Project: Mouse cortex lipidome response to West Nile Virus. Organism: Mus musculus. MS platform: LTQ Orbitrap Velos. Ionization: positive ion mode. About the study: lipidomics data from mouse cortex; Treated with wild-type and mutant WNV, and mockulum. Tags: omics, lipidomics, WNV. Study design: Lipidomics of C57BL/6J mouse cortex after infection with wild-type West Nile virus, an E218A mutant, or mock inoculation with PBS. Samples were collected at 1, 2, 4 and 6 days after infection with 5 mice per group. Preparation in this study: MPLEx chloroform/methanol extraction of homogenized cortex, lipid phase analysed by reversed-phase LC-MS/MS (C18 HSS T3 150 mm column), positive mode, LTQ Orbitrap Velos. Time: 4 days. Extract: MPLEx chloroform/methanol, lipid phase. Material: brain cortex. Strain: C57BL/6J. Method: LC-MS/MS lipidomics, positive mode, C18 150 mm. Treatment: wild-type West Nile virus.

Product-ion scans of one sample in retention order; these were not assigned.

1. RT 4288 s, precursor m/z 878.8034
861.787|33
605.555|41
604.561|33
603.613|9
579.543|100
578.580|98
577.607|31

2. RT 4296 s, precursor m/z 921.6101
904.787|20
904.003|26
902.880|7
547.544|100
529.575|89
528.734|6
339.996|16

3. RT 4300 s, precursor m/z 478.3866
461.278|62
460.318|47
459.405|12
436.520|12
435.322|12
433.237|18
426.298|12
425.430|100
421.387|14
420.165|22
418.288|12
405.366|21
366.395|11
153.122|12

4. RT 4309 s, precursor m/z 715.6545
697.722|100
450.470|38

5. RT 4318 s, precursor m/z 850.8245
834.895|17
833.923|36
832.888|20
816.009|8
790.712|11
776.841|6
767.891|7
724.876|5
579.627|6
577.599|100
551.557|63
549.590|10
479.548|5
451.467|5

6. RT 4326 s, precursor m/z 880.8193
863.817|24
607.563|66
606.565|51
605.584|15
581.573|79
580.578|82
579.575|100
578.584|75
577.620|24
553.552|10
552.532|10
551.542|5

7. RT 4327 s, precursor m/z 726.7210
709.703|39
509.529|43
481.487|100
480.511|59
479.510|21
467.555|20
453.491|52
452.458|63
451.553|27
424.400|21
312.310|54
311.294|34
284.262|31
283.234|41

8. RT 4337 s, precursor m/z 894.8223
877.906|100
876.888|76
835.817|15
811.727|14
810.940|12
809.523|30
796.667|8
755.042|9
711.577|14
638.574|13
637.547|8
607.975|16
566.706|28
311.258|17

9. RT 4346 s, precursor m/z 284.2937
267.303|53
266.247|100
249.209|34
242.010|6
226.244|4
225.268|6
224.176|4
220.196|5
214.187|5
200.254|6
164.215|5
158.084|5
152.092|8
88.113|6

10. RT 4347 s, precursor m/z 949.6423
942.051|13
932.940|48
931.978|100
931.048|42
914.038|10
911.865|15
891.508|14
889.959|9
888.920|9
802.183|11
697.492|10
653.645|10
575.632|90
557.642|85

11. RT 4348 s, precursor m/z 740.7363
599.504|100
523.467|36
495.447|31
481.485|44
480.483|48
452.450|39
355.350|26
326.311|35
313.274|53
312.295|24
298.281|68
297.278|39
270.250|23
269.248|26

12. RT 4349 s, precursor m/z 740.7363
723.614|54
722.779|40
599.550|56
509.584|46
508.579|41
495.485|39
481.529|100
480.507|77
453.425|44
452.500|64
326.341|32
298.195|50
297.290|39
270.213|32

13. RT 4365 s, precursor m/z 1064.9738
1048.228|22
1047.055|100
1037.225|16
1035.240|6
1029.830|8
1021.814|5
1018.117|14
1007.234|7
976.854|8
931.929|6
920.219|5
664.478|11
306.362|8

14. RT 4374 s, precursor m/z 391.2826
279.093|100
260.981|25
166.974|19
148.935|88
113.016|31
71.089|8

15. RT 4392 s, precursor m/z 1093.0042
1084.596|21
1075.867|31
1075.120|100
1074.357|30
1060.846|17
1057.467|17
1051.824|24
1050.078|20
1049.268|69
1034.994|25
1010.186|28
991.498|22
668.774|31
359.147|28

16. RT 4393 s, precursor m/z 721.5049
712.389|47
704.950|23
703.675|100
688.892|46
663.476|29
661.619|45
644.784|25
623.548|26
580.461|23
567.609|24
548.407|26
371.197|24
281.711|35
184.075|35

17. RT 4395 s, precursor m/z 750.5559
733.785|52
732.609|100
731.809|40
722.752|16
720.750|14
714.321|19
708.681|20
707.413|30
689.533|25
609.567|59
592.016|19
479.174|16
390.258|91
365.327|68

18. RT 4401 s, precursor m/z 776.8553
759.794|42
758.747|87
742.925|6
733.431|21
721.674|6
719.534|8
718.385|6
717.096|9
636.818|11
505.365|6
392.357|100
385.311|39
365.358|8
351.337|14

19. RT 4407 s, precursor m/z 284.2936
284.292|100
267.283|45
266.268|61
255.138|3
249.270|21
228.202|4
227.202|4
224.118|3
184.177|3
163.112|5
158.119|6
157.187|4
130.114|4

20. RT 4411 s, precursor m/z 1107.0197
1090.098|28
1089.127|100
1087.470|10
1076.136|16
1064.454|11
1053.135|7
1047.224|8
1032.670|7
1005.210|16
941.305|12
866.980|18
819.085|7
518.517|7
507.484|8

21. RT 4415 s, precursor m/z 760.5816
742.700|6
184.001|100

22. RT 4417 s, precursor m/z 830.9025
813.993|100
812.868|99
795.920|46
795.006|12
787.898|12
785.867|14
771.916|22
770.651|13
753.705|19
743.599|15
742.628|18
699.668|12
579.375|13
421.414|11

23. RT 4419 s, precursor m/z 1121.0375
1104.358|100
1103.124|84
1079.958|13
1077.299|30
1066.194|14
1061.284|31
1060.054|29
913.990|37
910.320|13
890.148|15
875.922|24
785.067|20
465.432|24
389.439|14

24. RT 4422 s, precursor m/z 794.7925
777.801|36
508.612|34
480.420|100
479.480|55
452.450|68
451.394|32
424.465|56
423.436|44
410.406|52
409.427|29
395.446|31
382.399|47
354.396|28
353.269|49

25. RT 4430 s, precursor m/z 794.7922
776.807|47
764.553|20
668.753|23
653.677|87
648.677|26
535.602|58
507.430|71
479.532|100
451.409|70
423.518|49
409.504|24
339.351|30
325.294|62
297.324|49

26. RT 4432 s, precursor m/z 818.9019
818.900|100
801.925|42
800.802|21
784.009|5
776.736|9
758.921|7
744.596|4
737.809|6
677.740|6
658.264|5
562.605|6
526.313|5
449.356|9
406.121|6

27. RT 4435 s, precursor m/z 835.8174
818.125|100
801.007|25
777.514|16
776.495|31
775.663|18
748.591|22
747.847|25
711.946|21
697.603|17
650.473|44
475.360|17
356.144|22
330.825|18
184.101|59

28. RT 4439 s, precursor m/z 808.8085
792.027|15
711.654|14
508.537|20
479.514|39
452.508|67
451.470|38
424.486|83
423.410|100
396.456|35
395.456|35
381.352|22
368.339|29
367.412|33
339.249|22

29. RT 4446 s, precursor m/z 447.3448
429.415|4
307.131|30
289.070|100
148.949|5
141.026|61
85.118|9

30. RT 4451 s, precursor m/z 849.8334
832.565|100
831.746|93
814.448|14
791.758|17
789.560|32
761.492|18
734.780|12
725.460|19
703.942|17
663.396|13
659.479|12
541.438|16
485.485|16
429.519|27

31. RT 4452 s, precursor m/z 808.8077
743.111|4
633.021|6
264.272|4
184.073|100
102.141|4

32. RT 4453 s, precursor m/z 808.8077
790.712|50
749.575|63
678.474|15
676.467|12
646.642|71
628.702|55
602.770|14
537.682|26
526.476|34
490.275|13
465.444|14
444.426|12
311.264|40
184.000|100

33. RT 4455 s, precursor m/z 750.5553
733.668|34
732.632|100
731.858|25
714.861|18
692.383|18
690.521|14
652.627|18
609.626|54
390.327|83
387.387|18
386.417|12
365.319|45
364.270|22
361.338|25

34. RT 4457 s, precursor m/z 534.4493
525.614|15
517.392|100
516.388|79
504.496|11
499.583|29
476.523|20
474.361|55
471.247|9
459.466|9
447.264|9
439.228|13
436.412|14
383.364|9
342.201|10

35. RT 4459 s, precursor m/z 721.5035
712.905|9
704.780|77
703.581|100
700.876|8
686.448|8
661.492|17
645.355|8
606.590|10
580.723|17
577.361|14
560.361|14
523.283|7
469.871|7
183.984|9

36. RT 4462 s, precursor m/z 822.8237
806.976|43
806.051|74
508.568|82
480.511|80
479.554|72
452.445|55
451.507|100
438.495|40
437.498|35
424.348|40
409.429|53
382.411|48
381.455|54
353.399|80

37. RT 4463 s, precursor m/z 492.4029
483.902|6
475.294|10
474.341|17
447.320|100
432.411|4

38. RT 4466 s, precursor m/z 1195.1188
1177.748|100
1176.867|95
1167.351|23
1147.402|44
1135.402|52
1133.319|25
1097.254|42
849.874|92
841.672|41
731.364|18
729.314|25
546.363|21
423.331|30
311.173|30

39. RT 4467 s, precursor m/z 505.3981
497.425|8
496.602|10
488.326|42
487.401|100
478.277|8
463.202|9
447.444|17
446.217|7
445.269|10
431.704|6
428.413|6
406.251|7
281.307|7
235.190|7

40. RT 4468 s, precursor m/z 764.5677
730.033|5
644.547|5
623.500|38
517.337|5
294.770|4
240.043|4
239.234|5
206.034|4
193.911|4
186.077|14
185.077|24
184.073|100
166.912|4
102.127|34

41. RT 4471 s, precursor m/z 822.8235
804.882|100
800.979|51
786.884|35
778.844|45
751.804|60
687.509|35
629.175|40
586.479|37
535.648|50
512.415|42
479.577|44
451.406|52
381.439|47
297.222|37

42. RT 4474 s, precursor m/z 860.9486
843.711|100
842.976|65
826.971|33
823.922|11
822.435|31
801.241|15
777.300|11
766.568|11
724.819|10
592.422|10
524.574|11
492.197|11
478.470|11
452.521|10

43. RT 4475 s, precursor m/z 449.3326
432.251|24
431.322|100
403.363|11
391.348|14
389.398|19
309.224|12
308.328|7
301.164|7
291.168|29
290.238|41
289.321|31
261.159|7
142.168|17
141.143|22

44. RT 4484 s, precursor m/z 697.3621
680.550|97
679.830|48
678.761|22
662.559|8
637.324|11
621.369|6
599.459|37
561.546|7
473.378|5
442.367|7
340.036|31
323.277|100
311.283|17
301.332|5

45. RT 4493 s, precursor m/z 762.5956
745.779|48
744.759|17
663.434|7
577.641|9
505.189|5
433.086|6
185.932|5
185.005|9
183.958|100

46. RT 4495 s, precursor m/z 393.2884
376.260|11
375.353|100
365.362|12
357.302|16
351.312|12
347.311|20
333.157|18
307.093|12
281.233|60
280.044|22
239.132|12
151.105|19
150.034|12
149.030|16

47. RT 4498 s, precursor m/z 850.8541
833.767|100
552.608|35
522.672|38
480.461|68
479.469|39
466.496|71
465.530|66
452.452|58
437.374|41
423.392|37
382.423|54
381.410|88
368.408|35
353.355|35

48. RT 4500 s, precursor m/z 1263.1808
1247.247|100
1246.393|65
1204.375|11
1203.415|19
1190.401|14
1188.426|29
1180.168|10
1146.364|11
994.064|9
960.777|12
846.253|13
551.444|14
371.324|9
313.184|10

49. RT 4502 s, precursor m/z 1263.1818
1246.324|100
1245.450|41
1244.163|18
1204.144|21
1201.167|34
1122.448|18
1105.193|31
1036.468|25
1022.056|16
1006.560|25
885.627|17
750.198|26
727.518|18
687.481|35

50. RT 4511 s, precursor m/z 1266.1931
1252.465|100
1249.425|28
1248.195|45
1219.484|38
1214.379|67
1206.249|29
1192.322|25
1137.250|35
1103.012|52
1094.166|55
1092.952|30
1073.771|24
775.393|64
342.172|55

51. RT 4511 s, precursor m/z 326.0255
266.989|100
266.005|38
251.046|7
233.036|17
229.101|4
224.978|61
223.978|7
153.070|10

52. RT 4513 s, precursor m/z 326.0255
309.251|43
308.184|99
307.163|21
289.213|17
284.328|19
280.146|14
268.172|11
267.189|97
266.100|100
265.319|14
239.288|13
238.053|9
183.125|22
177.172|16

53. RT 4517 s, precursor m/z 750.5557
733.767|49
732.584|100
715.546|11
692.570|16
673.645|12
652.669|11
609.664|71
523.600|12
390.298|97
387.267|12
366.207|25
365.261|53
364.274|26
361.367|29

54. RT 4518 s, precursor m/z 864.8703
856.892|11
848.747|14
847.773|13
846.749|11
782.603|10
678.882|12
535.677|14
479.444|100
465.459|11
451.523|66
423.451|47
395.343|32
381.430|13
209.085|10

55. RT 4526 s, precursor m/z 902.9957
886.937|11
886.037|86
885.169|100
882.380|15
873.047|20
868.417|15
860.789|11
859.420|10
647.624|10
630.538|9
621.674|10
603.601|86
592.393|11
195.099|9

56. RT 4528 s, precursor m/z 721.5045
704.829|100
703.920|46
703.226|38
691.616|11
685.693|11
665.565|13
662.132|9
661.316|34
635.787|9
623.720|12
606.742|42
537.693|11
533.518|17
367.428|11

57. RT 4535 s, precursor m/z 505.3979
496.866|21
488.251|18
487.423|100
477.967|6
470.272|6
469.518|12
463.164|4
460.331|5
447.475|8
445.446|10
429.294|6
428.332|6
255.250|5
185.061|5

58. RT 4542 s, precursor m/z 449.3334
433.439|19
431.429|100
413.238|6
403.377|9
391.183|7
389.284|15
361.911|12
349.143|8
291.187|30
290.129|41
289.278|6
287.195|7
164.049|6
142.076|15

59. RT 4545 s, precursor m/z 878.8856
861.746|82
860.889|36
843.797|25
804.475|17
793.989|29
605.594|22
579.459|62
563.631|33
535.513|28
521.458|34
507.593|100
493.670|31
437.440|26
381.341|30

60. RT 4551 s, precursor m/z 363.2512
346.232|6
345.218|24
321.191|5
303.140|5
265.114|17
247.059|100
195.108|4
148.999|20

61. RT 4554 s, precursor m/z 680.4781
671.344|7
663.511|85
662.421|100
636.245|13
626.266|6
624.508|69
623.851|26
622.721|11
620.725|7
618.486|7
608.478|7
602.460|7
568.324|13
311.377|9

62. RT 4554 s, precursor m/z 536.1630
415.036|48
359.028|15
344.976|23
341.017|11
326.965|6
299.061|100
281.050|83
223.063|12
221.083|13
167.055|9
149.045|61
147.066|5

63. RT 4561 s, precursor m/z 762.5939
745.751|49
744.622|16
663.525|4
621.516|7
577.570|8
506.287|5
184.959|9
183.964|100

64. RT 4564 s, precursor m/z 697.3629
680.453|97
679.619|61
678.651|23
669.231|6
639.326|15
637.375|27
599.540|37
577.541|6
471.303|7
340.025|18
323.983|6
323.337|100
311.359|27
305.334|13

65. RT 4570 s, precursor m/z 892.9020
875.650|33
874.585|34
860.297|20
832.994|22
808.696|54
807.617|26
760.680|20
586.399|30
535.631|82
507.496|95
479.448|100
451.519|79
423.415|20
395.396|55

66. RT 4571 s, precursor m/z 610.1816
418.996|16
400.984|27
355.069|77
344.976|18
299.061|43
285.009|100
283.262|21
281.051|38
267.000|15
239.095|23
225.041|8
221.084|60
167.055|9
149.045|51

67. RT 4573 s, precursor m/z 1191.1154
1173.250|100
1172.365|45
1161.254|17
1155.167|20
1149.303|32
1148.162|30
1135.224|23
1119.223|35
1073.054|37
1058.980|17
952.960|23
948.899|19
890.096|63
840.867|18

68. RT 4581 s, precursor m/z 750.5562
733.742|57
732.456|87
715.642|15
714.853|12
707.653|24
692.727|18
609.532|100
390.320|88
387.374|13
386.364|18
366.257|19
365.248|38
364.326|65
361.333|15

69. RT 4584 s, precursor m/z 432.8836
415.243|11
322.874|72
320.877|100
318.839|8
210.943|8
208.877|7

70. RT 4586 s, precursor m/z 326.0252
266.989|100
266.005|39
251.046|7
233.036|14
224.978|71
223.977|8
153.070|9

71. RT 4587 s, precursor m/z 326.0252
309.255|15
308.228|56
307.289|12
298.338|11
291.233|6
290.304|6
281.319|6
273.193|7
267.080|67
266.014|100
265.241|10
252.288|6
183.069|8
151.060|8

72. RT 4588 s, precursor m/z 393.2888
375.320|100
351.221|12
335.252|10
333.205|13
331.257|13
322.242|9
305.207|10
281.141|29
280.170|27
262.154|7
261.255|8
150.989|14
150.070|16
149.035|18

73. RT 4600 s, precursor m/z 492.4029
475.300|12
474.390|18
457.346|4
447.291|100

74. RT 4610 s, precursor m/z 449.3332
432.445|19
431.361|100
413.328|24
405.446|11
392.849|15
391.394|10
389.341|14
361.430|15
309.238|14
307.254|11
291.163|57
290.241|41
235.177|14
123.063|9

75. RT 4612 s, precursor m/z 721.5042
704.676|100
703.693|99
702.859|46
689.624|16
685.703|29
675.560|25
671.599|20
663.522|28
662.665|30
661.574|39
606.472|75
580.589|71
465.260|18
184.056|21

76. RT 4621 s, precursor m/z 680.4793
663.512|66
662.473|100
645.564|16
636.583|7
635.372|6
634.418|5
624.349|70
622.650|21
620.466|6
608.486|9
606.522|8
604.699|4
551.316|5
533.081|4

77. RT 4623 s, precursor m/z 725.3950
708.417|53
707.416|90
681.579|27
680.499|10
666.439|12
665.437|21
664.312|11
627.633|100
365.314|14
364.304|47
361.223|16
351.330|93
340.086|11
333.387|24

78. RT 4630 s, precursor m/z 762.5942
745.794|24
744.864|16
663.470|4
621.561|6
577.507|8
378.297|5
185.070|11
183.990|100

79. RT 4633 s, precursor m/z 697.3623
688.690|8
687.889|9
680.472|72
679.588|57
678.676|15
637.401|17
619.068|7
609.406|8
599.582|100
340.092|23
323.265|68
312.382|11
311.318|33
305.199|20

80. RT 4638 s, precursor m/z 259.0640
259.064|100
230.247|2
217.018|6
188.930|1
185.871|1
175.113|1
156.960|4
121.029|1
114.914|3
108.906|1

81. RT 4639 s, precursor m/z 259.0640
242.155|25
241.215|100
231.231|21
230.213|11
226.911|15
223.187|9
217.252|18
213.154|34
199.112|21
197.119|9
185.073|26
175.071|16
156.971|25
145.103|17

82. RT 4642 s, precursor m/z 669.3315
652.392|100
651.673|57
650.813|23
611.175|15
609.441|21
595.375|9
571.658|9
465.418|8
340.082|23
312.383|11
311.303|29
295.224|81
284.225|11
283.251|25

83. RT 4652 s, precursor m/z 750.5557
733.683|26
732.603|54
731.866|22
707.615|17
692.405|14
690.718|9
609.535|100
390.352|94
387.300|18
386.282|16
366.339|11
365.307|26
364.240|44
361.379|23

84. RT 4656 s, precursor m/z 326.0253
266.989|100
266.005|40
233.036|4
224.978|37
223.978|5

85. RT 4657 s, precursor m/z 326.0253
309.252|16
308.183|49
307.258|20
289.255|6
284.140|9
281.162|5
267.063|42
265.964|100
265.134|9
262.265|4
194.177|5

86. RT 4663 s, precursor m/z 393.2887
383.779|6
376.210|14
375.344|100
349.046|13
347.069|9
334.678|12
333.102|30
331.259|11
283.011|6
281.087|24
277.270|8
193.207|7
151.057|14
148.998|6

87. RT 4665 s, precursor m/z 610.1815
418.995|5
415.036|9
400.984|11
355.069|100
299.061|18
285.009|30
283.263|11
281.050|19
239.094|14
221.084|28
149.044|16

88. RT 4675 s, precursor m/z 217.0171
200.089|6
199.089|75
175.106|17
174.000|9
173.056|36
158.039|23
157.067|100
155.042|42
147.060|10
132.848|7
128.963|5

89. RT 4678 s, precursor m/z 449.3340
309.189|38
276.015|43
272.895|45
249.030|43
235.941|41
234.228|42
150.026|99
149.023|100
123.082|50
109.101|85
91.006|37

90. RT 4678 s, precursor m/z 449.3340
432.348|16
431.308|100
413.252|16
403.454|16
391.146|12
389.322|21
361.344|10
335.172|10
291.071|62
290.211|45
251.197|8
143.109|13
141.104|31
85.092|9

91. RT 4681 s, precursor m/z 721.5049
704.542|53
703.460|100
694.511|16
689.536|14
678.830|14
661.609|23
636.271|21
623.534|15
595.405|36
580.587|48
579.679|24
578.550|14
533.362|15
184.092|41
